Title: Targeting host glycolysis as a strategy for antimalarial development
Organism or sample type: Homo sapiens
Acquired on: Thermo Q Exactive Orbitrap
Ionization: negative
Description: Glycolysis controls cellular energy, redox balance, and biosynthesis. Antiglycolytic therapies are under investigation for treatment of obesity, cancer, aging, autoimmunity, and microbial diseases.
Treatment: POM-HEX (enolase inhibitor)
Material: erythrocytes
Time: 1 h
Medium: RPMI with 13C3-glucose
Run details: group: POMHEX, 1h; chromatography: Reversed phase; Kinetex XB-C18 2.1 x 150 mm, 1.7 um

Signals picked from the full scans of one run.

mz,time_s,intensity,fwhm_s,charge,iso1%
173.056,53,6.4e3,8,-,-
75.018,53,6.7e3,9,-,-
106.917,54,9.0e3,38,-,-
210.921,54,8.7e3,25,-,-
125.023,54,8.0e3,13,-,-
202.025,54,7.0e3,9,-,-
115.001,54,6.8e3,7,-,-
173.117,54,6.7e3,11,-,-
69.009,54,5.8e3,5,-,-
186.051,55,8.5e3,14,-,-
318.974,55,7.8e3,13,-,-
116.931,55,7.2e3,9,-,-
153.040,55,6.3e3,13,-,-
159.065,55,6.2e3,3,-,-
99.055,56,6.7e3,13,-,-
77.013,56,6.2e3,5,-,-
222.120,56,7.5e3,12,-,-
88.010,57,7.5e3,5,-,-
171.065,57,6.7e3,9,-,-
264.160,57,6.3e3,16,-,-
195.076,58,8.5e3,28,-,-
116.919,58,8.5e3,18,-,-
172.957,58,8.4e3,9,-,-
154.995,58,8.1e3,9,-,-
185.056,58,7.7e3,13,-,-
250.144,58,7.7e3,11,-,-
131.008,58,7.5e3,14,-,-
115.002,58,6.3e3,8,-,-
223.028,58,6.2e3,28,-,-
207.105,59,8.8e3,7,-,-
142.013,59,8.7e3,21,-,-
73.039,59,8.3e3,58,-,-
167.056,59,8.0e3,17,-,-
94.039,59,7.9e3,41,-,-
260.104,59,7.8e3,12,-,-
91.930,59,7.7e3,20,-,-
213.149,59,7.7e3,7,-,-
86.000,59,7.6e3,11,-,-
143.008,59,7.2e3,14,-,-
172.097,59,6.4e3,6,-,-
129.065,60,8.3e3,9,-,-
106.979,60,7.1e3,11,-,-
115.021,60,6.9e3,15,-,-
219.098,60,6.5e3,8,-,-
187.096,60,8.8e3,7,-,-
161.063,60,7.6e3,15,-,-
219.007,60,6.4e3,6,-,-
76.002,60,5.9e3,8,-,-
144.040,61,8.7e3,32,-,-
200.173,61,8.0e3,28,-,-
74.989,61,7.9e3,10,-,-
121.050,61,7.7e3,16,-,-
159.065,62,6.5e3,3,-,-
183.040,62,6.1e3,8,-,-
143.990,63,8.2e3,4,-,-
109.022,63,7.6e3,13,-,-
169.122,63,7.0e3,11,-,-
89.924,63,6.3e3,6,-,-
83.021,64,8.9e3,9,-,-
130.058,64,6.8e3,4,-,-
177.091,93,8.1e3,8,-,-
158.056,94,8.7e3,5,-,-
159.101,98,7.4e3,14,-,-
185.056,99,7.3e3,6,-,-
132.019,100,8.8e3,20,-,-
138.889,101,8.9e3,17,-,-
183.102,101,8.8e3,12,-,-
264.952,101,8.0e3,4,-,-
262.032,101,8.0e3,6,-,-
142.995,101,7.3e3,4,-,-
332.953,101,7.1e3,6,-,-
196.072,102,7.7e3,9,-,-
60.007,102,6.2e3,8,-,-
185.081,104,7.2e3,8,-,-
111.044,105,8.9e3,6,-,-
173.056,105,8.7e3,7,-,-
88.010,105,7.0e3,14,-,-
173.081,106,7.7e3,9,-,-
168.065,107,7.1e3,6,-,-
177.058,107,6.9e3,7,-,-
116.042,108,8.9e3,13,-,-
90.932,108,8.8e3,9,-,-
123.044,108,8.4e3,7,-,-
158.969,108,7.6e3,4,-,-
87.035,108,7.2e3,17,-,-
180.077,108,7.0e3,10,-,-
125.071,108,6.9e3,7,-,-
118.931,110,8.8e3,7,-,-
80.000,111,7.5e3,6,-,-
198.051,111,7.1e3,16,-,-
159.047,112,7.9e3,10,-,-
195.051,112,6.7e3,6,-,-
109.022,112,7.9e3,14,-,-
164.034,112,7.5e3,6,-,-
308.072,113,7.7e3,9,-,-
197.092,113,7.6e3,15,-,-
125.927,114,8.4e3,8,-,-
219.175,114,8.1e3,14,-,-
138.889,114,6.4e3,7,-,-
195.077,115,7.2e3,7,-,-
118.968,116,7.6e3,9,-,-
60.007,116,6.9e3,9,-,-
200.173,117,8.0e3,21,-,-
127.075,120,8.4e3,6,-,-
187.071,120,8.1e3,36,-,-
109.022,120,8.0e3,18,-,-
123.044,120,6.4e3,7,-,-
94.039,121,6.7e3,10,-,-
185.056,122,8.9e3,18,-,-
118.931,122,7.9e3,8,-,-
161.063,122,7.8e3,12,-,-
173.081,122,7.6e3,12,-,-
127.997,122,7.5e3,18,-,-
219.098,123,7.8e3,21,-,-
113.053,123,7.2e3,16,-,-
88.047,124,8.7e3,33,-,-
125.070,124,8.3e3,12,-,-
142.013,124,8.0e3,16,-,-
172.097,124,7.5e3,10,-,-
108.055,124,7.1e3,7,-,-
116.919,124,7.9e3,7,-,-
131.008,124,6.8e3,10,-,-
115.002,125,8.4e3,29,-,-
148.039,125,6.2e3,11,-,-
86.000,126,8.7e3,14,-,-
149.023,126,7.9e3,12,-,-
125.927,126,7.9e3,7,-,-
76.002,126,6.2e3,6,-,-
187.133,127,6.9e3,6,-,-
164.034,128,7.5e3,13,-,-
143.081,128,7.2e3,6,-,-
173.056,128,7.0e3,6,-,-
138.038,128,6.7e3,16,-,-
205.072,128,7.1e3,9,-,-
197.092,129,6.9e3,13,-,-
222.120,130,8.8e3,16,-,-
190.949,131,7.0e3,12,-,-
260.104,132,7.3e3,44,-,-
192.077,132,5.8e3,8,-,-
308.072,133,8.1e3,26,-,-
130.094,134,6.9e3,5,-,-
141.054,135,7.8e3,5,-,-
80.000,135,7.1e3,6,-,-
207.967,135,6.4e3,6,-,-
211.133,135,5.9e3,4,-,-
82.016,136,6.8e3,6,-,-
61.988,137,8.3e3,6,-,-
151.061,137,7.3e3,28,-,-
198.051,139,7.1e3,14,-,-
115.002,140,8.0e3,5,-,-
237.974,140,8.0e3,10,-,-
118.049,140,7.0e3,15,-,-
187.133,140,6.5e3,6,-,-
153.040,140,6.4e3,6,-,-
183.040,140,6.2e3,7,-,-
186.051,141,6.7e3,9,-,-
131.008,142,8.3e3,7,-,-
141.054,142,7.3e3,8,-,-
184.035,142,7.0e3,14,-,-
178.050,142,6.6e3,8,-,-
173.117,143,8.5e3,4,-,-
250.144,143,7.0e3,6,-,-
172.097,143,6.8e3,9,-,-
195.077,143,8.8e3,21,-,-
157.011,143,8.6e3,11,-,-
125.023,143,7.9e3,10,-,-
82.016,143,7.8e3,14,-,-
214.071,143,7.6e3,21,-,-
88.010,143,7.1e3,6,-,-
219.175,143,6.5e3,6,-,-
161.011,144,7.2e3,5,-,-
213.149,145,6.5e3,9,-,-
143.081,145,6.3e3,10,-,-
142.086,145,6.2e3,12,-,-
116.919,146,8.8e3,16,-,-
127.997,147,7.4e3,16,-,-
195.051,147,6.5e3,10,-,-
144.040,147,8.2e3,37,-,-
242.220,147,7.5e3,5,-,-
174.946,148,7.5e3,6,-,-
75.035,148,6.8e3,11,-,-
171.065,149,6.7e3,17,-,-
87.035,149,6.1e3,7,-,-
115.021,150,8.8e3,12,-,-
184.035,150,7.9e3,6,-,-
130.058,150,7.5e3,7,-,-
113.053,150,7.3e3,7,-,-
118.049,150,7.1e3,13,-,-
86.000,150,6.6e3,18,-,-
142.995,150,6.5e3,14,-,-
115.001,150,6.3e3,10,-,-
118.931,151,8.1e3,13,-,-
123.044,151,7.5e3,28,-,-
218.958,151,6.5e3,3,-,-
108.055,151,6.4e3,7,-,-
73.039,151,6.8e3,5,-,-
68.014,152,8.6e3,10,-,-
155.070,152,7.6e3,47,-,-
183.040,153,6.3e3,5,-,-
143.081,154,8.4e3,6,-,-
142.061,155,6.7e3,6,-,-
73.039,156,8.7e3,8,-,-
90.922,156,6.6e3,6,-,-
130.058,156,5.9e3,4,-,-
308.072,158,6.2e3,3,-,-
165.029,159,6.7e3,5,-,-
123.030,159,6.4e3,5,-,-
61.988,159,5.9e3,10,-,-
173.117,160,8.5e3,5,-,-
133.013,160,8.4e3,17,-,-
219.175,160,8.0e3,20,-,-
131.008,160,7.6e3,25,-,-
183.040,160,6.9e3,6,-,-
127.997,160,6.8e3,5,-,-
143.008,160,6.2e3,12,-,-
142.013,161,8.1e3,36,-,-
197.092,161,7.7e3,31,-,-
148.024,161,7.0e3,6,-,-
185.056,161,6.8e3,13,-,-
89.924,162,6.8e3,30,-,-
125.927,162,6.4e3,16,-,-
172.097,163,7.9e3,3,-,-
237.974,163,8.9e3,6,-,-
77.012,163,7.4e3,14,-,-
219.006,163,6.8e3,8,-,-
393.962,164,7.8e3,19,-,-
219.098,164,6.8e3,8,-,-
138.038,164,6.8e3,10,-,-
154.995,164,6.6e3,8,-,-
193.061,165,6.9e3,3,-,-
130.094,166,7.7e3,12,-,-
275.966,166,7.1e3,8,-,-
208.072,166,6.7e3,4,-,-
195.077,166,6.1e3,10,-,-
108.055,168,7.0e3,6,-,-
125.023,169,8.1e3,18,-,-
94.039,170,7.3e3,10,-,-
116.931,171,7.7e3,6,-,-
186.051,171,5.5e3,6,-,-
80.000,171,5.8e3,7,-,-
151.014,175,8.9e3,5,-,-
308.072,175,8.3e3,13,-,-
106.917,175,8.0e3,23,-,-
115.021,175,7.7e3,15,-,-
172.957,175,7.7e3,9,-,-
199.046,175,7.3e3,8,-,-
264.160,175,7.1e3,22,-,-
142.995,175,7.7e3,10,-,-
